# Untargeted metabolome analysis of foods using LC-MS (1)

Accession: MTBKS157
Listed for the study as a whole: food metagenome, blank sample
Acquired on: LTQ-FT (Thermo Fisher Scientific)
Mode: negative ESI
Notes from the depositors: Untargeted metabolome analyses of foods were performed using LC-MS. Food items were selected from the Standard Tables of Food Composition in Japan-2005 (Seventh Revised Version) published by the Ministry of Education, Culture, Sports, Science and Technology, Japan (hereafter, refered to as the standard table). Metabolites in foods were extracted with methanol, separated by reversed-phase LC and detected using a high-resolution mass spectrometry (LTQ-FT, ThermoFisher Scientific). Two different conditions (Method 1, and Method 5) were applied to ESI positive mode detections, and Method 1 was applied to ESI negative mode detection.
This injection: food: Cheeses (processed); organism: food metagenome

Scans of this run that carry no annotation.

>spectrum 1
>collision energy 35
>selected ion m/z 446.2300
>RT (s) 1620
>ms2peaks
416.2994 / 999,
402.2606 / 355,
372.3059 / 184,
428.2929 / 82,
217.0860 / 75,
297.2553 / 36,
187.1423 / 30
$$$$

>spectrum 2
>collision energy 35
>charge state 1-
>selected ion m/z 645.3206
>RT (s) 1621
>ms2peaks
601.3581 / 999,
571.4915 / 39,
627.3998 / 34,
615.3609 / 32
$$$$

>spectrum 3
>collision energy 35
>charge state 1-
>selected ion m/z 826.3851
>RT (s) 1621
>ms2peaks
782.4621 / 999,
764.4288 / 120,
808.4490 / 62,
636.4482 / 51
$$$$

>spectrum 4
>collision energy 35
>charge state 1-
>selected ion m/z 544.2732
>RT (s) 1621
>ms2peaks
526.3251 / 999,
397.3179 / 826,
508.3701 / 257,
413.2018 / 92,
371.2945 / 59,
527.3864 / 42,
241.1996 / 41,
502.3907 / 40,
395.3165 / 34,
464.3983 / 31
$$$$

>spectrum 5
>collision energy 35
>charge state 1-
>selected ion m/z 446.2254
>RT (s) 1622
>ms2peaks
416.2798 / 999,
402.3086 / 312,
372.2732 / 169,
428.3529 / 60,
217.1737 / 55,
285.1549 / 35
$$$$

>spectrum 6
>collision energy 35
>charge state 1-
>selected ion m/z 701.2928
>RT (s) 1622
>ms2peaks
683.3268 / 999,
444.2075 / 434,
555.2922 / 105,
330.1554 / 85,
612.1963 / 65,
458.4195 / 49,
684.3777 / 48,
299.1941 / 36,
639.4147 / 35,
369.2850 / 32
$$$$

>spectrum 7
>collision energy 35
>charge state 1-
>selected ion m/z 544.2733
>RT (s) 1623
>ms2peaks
526.3281 / 999,
397.3147 / 778,
508.3145 / 303,
413.3171 / 118,
371.3081 / 54,
241.1945 / 49,
284.1735 / 45,
502.3509 / 43,
527.3809 / 41,
395.3124 / 36
$$$$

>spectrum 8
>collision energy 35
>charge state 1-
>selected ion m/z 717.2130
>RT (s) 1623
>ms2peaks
619.3266 / 999,
490.2053 / 609,
292.2024 / 512,
343.1528 / 466,
698.5652 / 213,
673.4323 / 171,
379.1991 / 160,
686.5005 / 117,
471.9407 / 114,
299.1769 / 81,
361.0353 / 74,
699.4528 / 73,
672.6007 / 62,
274.1712 / 55,
708.5681 / 47,
325.0930 / 36,
569.3586 / 33,
654.5023 / 32
$$$$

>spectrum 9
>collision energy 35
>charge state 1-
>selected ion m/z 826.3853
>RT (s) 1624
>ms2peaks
782.4473 / 999,
764.4219 / 110,
808.4835 / 55,
636.4492 / 54
$$$$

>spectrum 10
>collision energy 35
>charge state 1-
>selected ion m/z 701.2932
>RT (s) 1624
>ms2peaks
683.3452 / 999,
444.2109 / 382,
330.1887 / 77,
555.4398 / 70,
612.2130 / 59,
684.3688 / 49,
299.1357 / 47,
458.3375 / 43,
316.1741 / 42,
639.4356 / 32,
369.2639 / 32
$$$$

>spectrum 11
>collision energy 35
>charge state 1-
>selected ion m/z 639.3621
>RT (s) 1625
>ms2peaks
261.1987 / 999,
240.1892 / 207,
232.1109 / 193,
359.2717 / 193,
394.2914 / 186,
621.4786 / 177,
398.3483 / 150,
595.3837 / 140,
188.1515 / 126,
233.1656 / 120,
377.3157 / 113,
337.2290 / 99,
354.2731 / 98,
395.3345 / 75,
257.2148 / 74,
511.4547 / 66,
541.3371 / 61,
609.2467 / 51,
196.1218 / 49,
335.3871 / 38,
238.2033 / 36,
498.5425 / 36,
603.4189 / 35,
622.4161 / 34,
266.1273 / 33
$$$$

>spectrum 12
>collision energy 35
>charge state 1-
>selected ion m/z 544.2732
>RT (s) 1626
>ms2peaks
526.3325 / 999,
397.2966 / 894,
508.3510 / 293,
413.2875 / 108,
527.4167 / 65,
371.2355 / 53,
502.3305 / 49,
241.2378 / 46,
380.3545 / 41,
464.4344 / 37,
482.4155 / 34,
284.2255 / 33
$$$$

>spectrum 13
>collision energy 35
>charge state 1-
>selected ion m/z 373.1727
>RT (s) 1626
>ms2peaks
355.1777 / 999,
356.2642 / 719,
224.0449 / 311,
242.1445 / 279,
145.0053 / 107,
210.0279 / 81,
227.0748 / 52,
338.2881 / 46,
337.2355 / 36
$$$$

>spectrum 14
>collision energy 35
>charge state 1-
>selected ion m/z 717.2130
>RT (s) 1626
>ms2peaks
619.3690 / 999,
490.1198 / 644,
292.1391 / 539,
343.2435 / 414,
673.3801 / 291,
698.4218 / 287,
379.2489 / 171,
699.4799 / 167,
361.0753 / 108,
299.2618 / 98,
569.4755 / 97,
471.9975 / 93,
672.6523 / 82,
686.4959 / 76,
654.4056 / 57,
274.2364 / 49,
708.4368 / 40,
331.2454 / 40,
629.4635 / 36
$$$$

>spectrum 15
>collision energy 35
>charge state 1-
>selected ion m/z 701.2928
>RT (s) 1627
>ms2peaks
683.3265 / 999,
444.2164 / 400,
612.2834 / 75,
555.2978 / 69,
330.2440 / 68,
458.2469 / 42,
684.3569 / 42,
639.4208 / 40,
572.4254 / 39,
656.4857 / 36,
299.2665 / 31
$$$$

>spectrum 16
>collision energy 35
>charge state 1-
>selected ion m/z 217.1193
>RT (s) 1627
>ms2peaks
187.0718 / 999
$$$$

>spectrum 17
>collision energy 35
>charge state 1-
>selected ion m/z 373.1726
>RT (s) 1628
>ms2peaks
355.2303 / 999,
356.2229 / 624,
224.0611 / 311,
242.0671 / 251,
210.1387 / 98,
145.1183 / 96,
227.1447 / 39,
338.2611 / 37,
337.2917 / 33
$$$$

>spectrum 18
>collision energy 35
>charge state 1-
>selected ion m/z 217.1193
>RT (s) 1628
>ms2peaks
187.0742 / 999
$$$$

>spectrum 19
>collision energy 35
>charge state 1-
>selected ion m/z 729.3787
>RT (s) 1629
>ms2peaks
711.4144 / 999,
469.2877 / 314,
354.2604 / 167,
451.4094 / 68,
372.3555 / 54,
712.4645 / 52,
600.4415 / 44,
336.2827 / 39
$$$$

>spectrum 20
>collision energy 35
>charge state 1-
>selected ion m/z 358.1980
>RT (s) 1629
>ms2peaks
229.1306 / 999,
127.9916 / 507,
209.0931 / 393,
314.2604 / 181,
230.2576 / 170,
129.9953 / 86,
279.1936 / 55,
315.2293 / 54,
146.0491 / 49,
210.1790 / 46,
340.3257 / 42,
128.9629 / 36
$$$$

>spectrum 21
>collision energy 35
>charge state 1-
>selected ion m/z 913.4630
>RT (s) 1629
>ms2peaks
895.4301 / 999,
514.3973 / 405,
883.4897 / 286,
526.3542 / 280,
851.5124 / 212,
711.3920 / 188,
826.6051 / 143,
415.2925 / 93,
685.4127 / 91,
398.3057 / 78,
612.3871 / 72,
672.4142 / 56,
896.6594 / 53,
865.5145 / 50,
877.4846 / 49,
667.5034 / 48,
496.3250 / 43,
508.2664 / 35,
654.4564 / 34,
882.8249 / 33,
878.6035 / 33,
380.1428 / 33,
385.2762 / 33,
686.5311 / 32,
808.5279 / 32
$$$$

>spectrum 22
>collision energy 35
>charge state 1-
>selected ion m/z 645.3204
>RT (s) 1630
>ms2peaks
601.4645 / 999,
602.3557 / 297,
571.4844 / 32,
627.4177 / 32
$$$$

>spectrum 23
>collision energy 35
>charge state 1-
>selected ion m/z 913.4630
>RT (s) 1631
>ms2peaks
895.4790 / 999,
514.4265 / 460,
883.5353 / 362,
526.2983 / 299,
851.4534 / 250,
711.4220 / 220,
826.4850 / 173,
415.4124 / 130,
672.5178 / 89,
612.4910 / 89,
398.3425 / 82,
667.5125 / 74,
865.5045 / 65,
508.2939 / 56,
496.3365 / 54,
685.5590 / 47,
877.4761 / 46,
878.5325 / 44,
524.5142 / 42,
385.2934 / 41,
380.3030 / 39,
833.4456 / 38,
896.5245 / 37,
368.4122 / 35,
464.2553 / 35
$$$$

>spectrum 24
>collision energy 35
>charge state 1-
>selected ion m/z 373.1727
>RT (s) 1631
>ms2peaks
355.2033 / 999,
356.1784 / 666,
224.1398 / 313,
242.0973 / 249,
210.0375 / 100,
145.0758 / 99,
337.1786 / 58,
227.1286 / 48,
338.1810 / 42
$$$$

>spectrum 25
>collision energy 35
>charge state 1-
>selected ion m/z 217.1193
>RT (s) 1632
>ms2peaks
187.0636 / 999
$$$$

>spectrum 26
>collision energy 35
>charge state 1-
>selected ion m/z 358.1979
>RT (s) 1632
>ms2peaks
229.1718 / 999,
127.9760 / 501,
209.1232 / 382,
314.2634 / 167,
230.2723 / 120,
130.0410 / 78,
146.1056 / 64,
210.1955 / 42,
315.2663 / 37,
340.2071 / 32,
279.1055 / 31
$$$$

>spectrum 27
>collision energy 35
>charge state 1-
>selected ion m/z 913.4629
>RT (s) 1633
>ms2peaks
895.4631 / 999,
514.4571 / 501,
883.4294 / 375,
526.2628 / 293,
851.5705 / 241,
711.4626 / 210,
826.5936 / 168,
415.2705 / 157,
667.5025 / 94,
612.4734 / 80,
865.4923 / 64,
398.2218 / 63,
672.3277 / 58,
877.3947 / 57,
896.5567 / 45,
508.3024 / 45,
808.4642 / 43,
878.5709 / 42,
766.4181 / 38,
524.6057 / 37,
380.2762 / 33,
496.2870 / 31,
654.4066 / 31,
385.2277 / 30
$$$$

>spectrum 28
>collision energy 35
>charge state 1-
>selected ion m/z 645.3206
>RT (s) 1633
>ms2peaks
601.4055 / 999,
602.3715 / 362,
615.3649 / 34,
571.4481 / 30
$$$$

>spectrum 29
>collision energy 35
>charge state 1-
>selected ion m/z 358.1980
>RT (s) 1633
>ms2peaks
229.1793 / 999,
127.9687 / 492,
209.1062 / 377,
230.1630 / 193,
314.2451 / 160,
130.0282 / 77,
146.0584 / 58,
315.3294 / 57,
210.1527 / 55,
279.1713 / 42,
340.2215 / 34
$$$$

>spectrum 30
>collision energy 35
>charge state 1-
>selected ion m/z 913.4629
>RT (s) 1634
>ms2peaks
895.4754 / 999,
514.4213 / 518,
896.4683 / 446,
883.5382 / 386,
526.2908 / 357,
711.4532 / 263,
851.5397 / 257,
826.5143 / 201,
415.2629 / 172,
884.5527 / 147,
515.4193 / 144,
612.4046 / 136,
852.6080 / 112,
527.3187 / 108,
672.5151 / 96,
398.3350 / 86,
827.5343 / 72,
654.4808 / 72,
877.5344 / 68,
667.5455 / 60,
712.5019 / 59,
496.3594 / 57,
865.4341 / 50,
878.4774 / 49,
508.2645 / 49,
385.2834 / 41,
808.5461 / 38,
524.3835 / 37
$$$$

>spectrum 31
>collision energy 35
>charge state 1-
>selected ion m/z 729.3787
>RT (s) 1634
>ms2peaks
711.4260 / 999,
469.3039 / 391,
354.3274 / 206,
680.3820 / 112,
451.3679 / 75,
712.4544 / 71,
681.0346 / 57,
593.9451 / 46,
372.4181 / 38
$$$$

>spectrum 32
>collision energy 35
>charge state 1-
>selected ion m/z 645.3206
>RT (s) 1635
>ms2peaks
601.4462 / 999,
602.3563 / 340,
571.4683 / 34,
615.3816 / 33
$$$$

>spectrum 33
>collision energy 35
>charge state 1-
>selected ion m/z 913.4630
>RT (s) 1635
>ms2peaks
895.4859 / 999,
514.4196 / 452,
896.4818 / 437,
883.5524 / 355,
526.2871 / 340,
711.4592 / 252,
851.5300 / 233,
826.4897 / 205,
884.6046 / 177,
415.2922 / 145,
612.3292 / 138,
672.4571 / 93,
852.5218 / 92,
515.5221 / 91,
654.4691 / 76,
527.4011 / 73,
398.2554 / 72,
827.5603 / 71,
667.5154 / 71,
878.4525 / 69,
712.4769 / 66,
496.3902 / 61,
865.4713 / 54,
877.4235 / 39,
508.2480 / 37,
380.1772 / 37,
385.3389 / 36,
808.6038 / 33
$$$$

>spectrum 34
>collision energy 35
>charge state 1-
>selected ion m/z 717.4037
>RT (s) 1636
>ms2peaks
698.4448 / 999,
673.5648 / 830,
619.2743 / 817,
343.1282 / 600,
292.2693 / 546,
490.0831 / 530,
699.4567 / 506,
569.3416 / 276,
708.4593 / 238,
672.4648 / 226,
686.6340 / 219,
379.2557 / 186,
601.4136 / 130,
636.2890 / 130,
680.4514 / 129,
525.4621 / 117,
361.0757 / 114,
274.2037 / 114,
471.9494 / 111,
643.8458 / 94,
588.7750 / 92,
654.4303 / 91,
706.3237 / 90,
629.4937 / 73,
692.3198 / 69,
637.4378 / 69,
695.0759 / 61,
639.2243 / 61
$$$$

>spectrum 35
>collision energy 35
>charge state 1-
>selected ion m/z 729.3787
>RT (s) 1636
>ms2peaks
711.4258 / 999,
469.3881 / 342,
354.3325 / 209,
680.3769 / 176,
451.2770 / 91,
681.1032 / 57,
372.3016 / 49,
712.4656 / 48,
607.0322 / 47,
336.3377 / 33,
593.8455 / 33,
600.5296 / 32
$$$$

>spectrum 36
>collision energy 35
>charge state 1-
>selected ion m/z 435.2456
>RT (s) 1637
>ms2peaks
217.1712 / 999,
187.1341 / 142,
417.2518 / 88
$$$$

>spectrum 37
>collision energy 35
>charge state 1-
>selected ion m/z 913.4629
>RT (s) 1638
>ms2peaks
895.4426 / 999,
514.4232 / 487,
896.4607 / 407,
883.5416 / 353,
526.2786 / 352,
851.5311 / 286,
711.4466 / 278,
415.2696 / 184,
826.4824 / 173,
884.5178 / 159,
612.3386 / 150,
515.5320 / 108,
852.6490 / 107,
527.3950 / 89,
672.4492 / 87,
398.2122 / 86,
877.4647 / 69,
865.4467 / 65,
827.4724 / 63,
712.3510 / 53,
654.3984 / 52,
667.4649 / 51,
496.2906 / 50,
508.3041 / 49,
380.3553 / 45,
878.4387 / 41,
385.3276 / 40,
524.3802 / 32
$$$$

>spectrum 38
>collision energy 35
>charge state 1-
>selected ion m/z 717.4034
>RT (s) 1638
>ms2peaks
619.3387 / 999,
698.4202 / 877,
699.5576 / 636,
490.2263 / 615,
673.5732 / 482,
343.1332 / 464,
292.2635 / 352,
569.4684 / 294,
672.5069 / 252,
379.2794 / 211,
686.6343 / 184,
708.6778 / 164,
680.3577 / 126,
472.1187 / 117,
586.9277 / 97,
677.7352 / 94,
298.9639 / 92,
525.4388 / 88,
629.4601 / 77,
538.3229 / 67,
654.4591 / 67,
499.3519 / 66,
360.8670 / 63,
644.0344 / 61,
489.4370 / 61,
608.4125 / 58,
655.3289 / 47,
652.6512 / 44
$$$$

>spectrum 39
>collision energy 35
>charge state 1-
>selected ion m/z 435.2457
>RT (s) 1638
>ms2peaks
217.0697 / 999,
187.1273 / 145,
417.2686 / 73,
345.1993 / 48
$$$$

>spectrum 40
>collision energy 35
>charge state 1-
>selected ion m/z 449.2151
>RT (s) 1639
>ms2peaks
431.2834 / 999,
432.3242 / 187,
242.2036 / 112,
284.2110 / 81,
414.3182 / 71,
407.3407 / 52,
320.3622 / 37
$$$$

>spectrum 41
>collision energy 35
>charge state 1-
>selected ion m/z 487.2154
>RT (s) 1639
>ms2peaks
355.2082 / 999,
470.2980 / 595,
469.2377 / 461,
224.1388 / 326,
356.2809 / 292,
259.1529 / 107,
452.3465 / 102,
453.2487 / 73,
373.3321 / 64,
397.3249 / 63,
337.8620 / 59,
241.1291 / 59,
468.4775 / 51,
478.1449 / 46,
449.3380 / 36,
435.3511 / 35,
451.2040 / 32
$$$$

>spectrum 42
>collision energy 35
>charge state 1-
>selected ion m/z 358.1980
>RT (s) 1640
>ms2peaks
229.1268 / 999,
127.9498 / 427,
209.0886 / 349,
314.2652 / 184,
130.0973 / 65,
146.0845 / 53
$$$$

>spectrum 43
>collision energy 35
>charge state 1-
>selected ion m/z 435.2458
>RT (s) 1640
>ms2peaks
217.0674 / 999,
187.1289 / 138,
417.2712 / 80
$$$$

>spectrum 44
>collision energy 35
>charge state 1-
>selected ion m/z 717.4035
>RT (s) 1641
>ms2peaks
698.3007 / 999,
619.3405 / 795,
490.1033 / 644,
699.4307 / 608,
673.4695 / 386,
343.1722 / 361,
292.2794 / 354,
686.3907 / 299,
569.3345 / 299,
672.7888 / 232,
654.3972 / 195,
708.3969 / 188,
706.3410 / 185,
639.5195 / 107,
570.7258 / 91,
634.9235 / 91,
629.3881 / 90,
379.3295 / 89,
597.8036 / 85,
455.2948 / 84,
601.5242 / 82,
687.2355 / 80,
525.4600 / 76,
643.5023 / 75,
655.4412 / 74,
636.4938 / 68,
608.3198 / 67,
644.4512 / 67
$$$$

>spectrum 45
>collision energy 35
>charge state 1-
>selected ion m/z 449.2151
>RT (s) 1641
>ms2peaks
431.2833 / 999,
432.2654 / 157,
242.1672 / 93,
284.1207 / 82,
414.3638 / 68,
407.3411 / 44
$$$$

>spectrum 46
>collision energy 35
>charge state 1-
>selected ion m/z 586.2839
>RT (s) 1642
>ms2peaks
542.3216 / 999,
568.3553 / 142,
569.3282 / 74,
555.4797 / 65,
385.3253 / 60,
339.2943 / 51,
454.4233 / 44
$$$$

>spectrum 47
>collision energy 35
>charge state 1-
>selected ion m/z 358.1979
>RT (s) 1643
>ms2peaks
229.2267 / 999,
127.9449 / 446,
209.0999 / 341,
314.2545 / 175,
130.0236 / 77,
146.0049 / 43
$$$$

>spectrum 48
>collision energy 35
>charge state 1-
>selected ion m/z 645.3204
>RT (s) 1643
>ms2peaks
601.3552 / 999,
571.4306 / 41,
627.3647 / 33
$$$$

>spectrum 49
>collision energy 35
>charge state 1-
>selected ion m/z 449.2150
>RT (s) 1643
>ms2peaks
431.3213 / 999,
432.3371 / 142,
242.0937 / 97,
284.1313 / 77,
414.3422 / 77,
407.3268 / 51,
266.1020 / 39,
320.3153 / 36
$$$$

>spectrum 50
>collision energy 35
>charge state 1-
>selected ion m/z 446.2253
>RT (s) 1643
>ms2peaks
416.2871 / 999,
402.2589 / 377,
372.3211 / 200,
428.3274 / 109,
401.3233 / 103,
217.2248 / 64,
187.1435 / 37
$$$$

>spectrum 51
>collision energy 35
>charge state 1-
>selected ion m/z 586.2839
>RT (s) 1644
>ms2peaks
542.3496 / 999,
568.3443 / 106,
569.3080 / 54,
454.3755 / 48,
555.5098 / 39,
339.2770 / 34,
385.2497 / 32
$$$$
